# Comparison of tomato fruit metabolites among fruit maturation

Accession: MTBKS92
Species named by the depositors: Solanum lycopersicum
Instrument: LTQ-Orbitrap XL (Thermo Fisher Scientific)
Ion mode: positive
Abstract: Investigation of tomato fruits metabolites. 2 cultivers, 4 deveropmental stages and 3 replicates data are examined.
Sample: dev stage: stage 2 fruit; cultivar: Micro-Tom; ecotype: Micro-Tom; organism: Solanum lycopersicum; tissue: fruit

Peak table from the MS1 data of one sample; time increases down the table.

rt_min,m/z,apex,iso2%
21.69,474.233,9.9e4,-
21.69,891.495,6.8e4,-
21.71,439.196,8.5e4,-
21.71,682.838,7.3e4,-
21.71,729.442,5.9e4,-
21.71,918.371,5.0e4,-
21.71,1364.670,4.5e4,-
21.73,451.123,6.7e4,-
21.73,533.775,4.8e4,-
21.75,619.208,4.4e4,-
21.78,448.342,3.1e5,-
21.78,1050.548,1.8e5,18
21.78,1066.543,1.7e5,17
21.78,452.749,8.1e4,-
21.78,677.282,4.9e4,-
21.82,951.480,4.5e4,-
21.84,576.270,4.0e4,-
21.89,1126.564,1.2e5,-
21.89,508.363,1.1e5,-
21.89,482.759,6.1e4,-
21.89,750.318,4.2e4,-
21.89,498.254,4.2e4,-
21.92,490.353,7.1e4,-
21.95,550.228,6.1e4,-
21.98,201.008,1.7e5,-
21.98,141.959,9.9e4,-
21.98,474.233,7.3e4,-
21.98,1020.298,5.7e4,-
21.98,124.015,5.1e4,-
21.98,113.964,4.6e4,-
21.98,464.249,4.4e4,-
21.98,392.288,4.1e4,-
21.98,376.233,3.8e4,-
22.01,562.286,2.7e5,-
22.01,1106.538,2.0e5,19
22.01,147.031,8.6e4,-
22.01,488.337,6.2e4,-
22.01,607.320,5.2e4,-
22.04,177.034,5.0e4,-
22.10,639.328,4.2e4,-
22.12,784.448,3.4e5,10
22.12,622.395,6.3e4,-
22.12,1240.596,5.5e4,-
22.12,332.279,4.8e4,-
22.12,526.294,4.6e4,-
22.16,578.299,2.5e5,-
22.16,967.308,2.3e5,15
22.16,1030.522,1.3e5,17
22.16,574.374,1.2e5,-
22.16,524.278,1.1e5,-
22.16,1138.564,8.5e4,24
22.16,618.305,6.4e4,-
22.16,841.219,6.4e4,-
22.19,1100.585,8.8e4,-
22.19,687.320,8.6e4,-
22.19,592.224,6.9e4,-
22.19,900.459,6.1e4,-
22.19,1083.558,4.9e4,-
22.22,756.453,2.9e5,9
22.22,933.266,1.5e5,23
22.28,951.480,1.5e5,16
22.28,1048.533,8.6e4,-
22.28,934.501,5.5e4,-
22.31,677.282,1.2e5,-
22.31,592.384,1.1e5,-
22.31,610.395,9.2e4,-
22.31,1066.543,8.6e4,-
22.31,541.281,3.9e4,-
22.34,533.775,1.5e5,-
22.34,593.368,1.1e5,-
22.34,533.283,9.0e4,-
22.34,713.812,8.9e4,-
22.34,686.265,8.8e4,-
22.34,953.443,6.7e4,-
22.37,571.286,1.2e5,-
22.37,781.329,1.0e5,-
22.37,541.299,1.0e5,-
22.37,744.909,5.6e4,-
22.43,578.405,3.3e5,6
22.43,416.352,1.2e5,-
22.43,695.292,5.2e4,-
22.46,902.511,3.3e5,14
22.46,125.986,4.8e4,-
22.48,576.389,2.7e5,-
22.48,273.076,2.3e5,-
22.48,525.286,1.3e5,-
22.48,460.272,1.1e5,-
22.48,869.250,1.0e5,-
22.48,1050.549,5.9e4,-
22.51,723.333,5.8e4,-
22.51,1032.537,4.1e4,-
22.53,198.752,4.6e4,-
22.55,784.448,5.4e4,-
22.57,554.780,2.3e5,-
22.57,651.328,2.2e5,-
22.57,407.733,1.8e5,-
22.57,828.474,1.5e5,-
22.57,488.759,1.3e5,-
22.57,581.236,1.1e5,-
22.57,392.727,1.1e5,-
22.57,326.706,1.0e5,-
22.57,123.285,9.7e4,-
22.57,576.762,9.2e4,-
22.57,265.143,8.1e4,-
22.57,241.071,7.3e4,-
22.57,510.254,5.9e4,-
22.57,596.757,5.4e4,-
22.59,504.332,2.1e5,-
22.59,946.501,2.0e5,15
22.59,123.173,1.9e5,-
22.59,487.166,1.6e5,-
22.59,619.208,1.5e5,-
22.59,247.133,1.2e5,-
22.59,259.081,1.2e5,-
22.59,115.039,6.9e4,-
22.59,382.838,6.2e4,-
22.59,388.162,5.6e4,-
22.59,480.743,4.1e4,-
22.59,828.438,3.8e4,-
22.62,1122.533,2.7e5,21
22.62,577.309,1.5e5,-
22.62,565.771,1.4e5,-
22.62,576.301,7.2e4,-
22.62,652.386,5.7e4,-
22.62,636.323,5.7e4,-
22.64,573.758,1.7e5,-
22.66,100.055,1.1e5,-
22.66,459.264,7.8e4,-
22.66,414.337,6.0e4,-
22.66,100.167,4.9e4,-
22.66,504.280,4.0e4,-
22.66,898.481,4.0e4,-
22.69,284.128,1.7e5,-
22.71,534.291,7.2e4,-
22.74,716.398,7.8e4,-
22.74,198.754,3.8e4,-
22.76,551.139,1.2e5,-
22.80,1044.538,3.0e5,15
22.80,588.389,2.0e5,-
22.80,531.286,1.7e5,-
22.80,709.308,6.3e4,-
22.83,429.300,2.5e5,-
22.83,789.427,2.3e5,8
22.83,447.310,1.3e5,-
22.83,771.416,1.2e5,-
22.83,105.720,1.1e5,-
22.83,634.395,6.4e4,-
22.83,627.374,6.3e4,-
22.83,554.288,6.0e4,-
22.83,609.363,5.4e4,-
22.83,105.832,4.9e4,-
22.83,933.469,4.7e4,-
22.83,327.282,3.9e4,-
22.86,546.291,9.0e4,-
22.86,411.289,6.6e4,-
22.88,370.733,8.4e4,-
22.88,528.771,7.8e4,-
22.88,451.759,6.4e4,-
22.88,544.236,5.8e4,-
22.88,1010.535,4.8e4,-
22.88,495.217,4.4e4,-
22.91,1052.564,2.8e5,18
22.91,596.416,2.4e5,-
22.91,535.299,1.9e5,-
22.91,436.754,1.5e5,-
22.91,517.780,1.2e5,-
22.91,296.106,1.2e5,-
22.91,540.309,8.7e4,-
22.91,1053.066,6.3e4,-
22.91,872.500,5.6e4,-
22.91,114.951,5.3e4,-
22.91,771.371,5.0e4,-
22.91,434.363,4.6e4,-
22.91,355.727,4.2e4,-
22.91,358.172,4.2e4,-
22.94,896.464,2.4e5,13
22.94,624.374,6.7e4,-
22.94,549.278,5.8e4,-
22.94,157.086,4.0e4,-
22.96,903.256,1.0e5,-
22.99,740.458,2.0e5,-
23.02,536.758,7.8e4,-
23.02,665.326,5.4e4,-
23.02,468.270,4.6e4,-
23.04,723.262,8.2e4,-
23.04,367.112,6.5e4,-
23.04,732.209,5.7e4,-
23.04,359.126,5.5e4,-
23.04,701.279,4.0e4,-
23.04,130.526,3.8e4,-
23.07,1083.559,1.0e5,-
23.07,538.218,9.5e4,-
23.10,695.292,1.4e5,-
23.10,677.282,6.0e4,-
23.10,517.134,4.4e4,-
23.10,245.138,4.0e4,-
23.12,636.323,2.3e5,-
23.12,873.245,1.7e5,14
23.12,798.464,1.6e5,-
23.12,1028.507,5.7e4,-
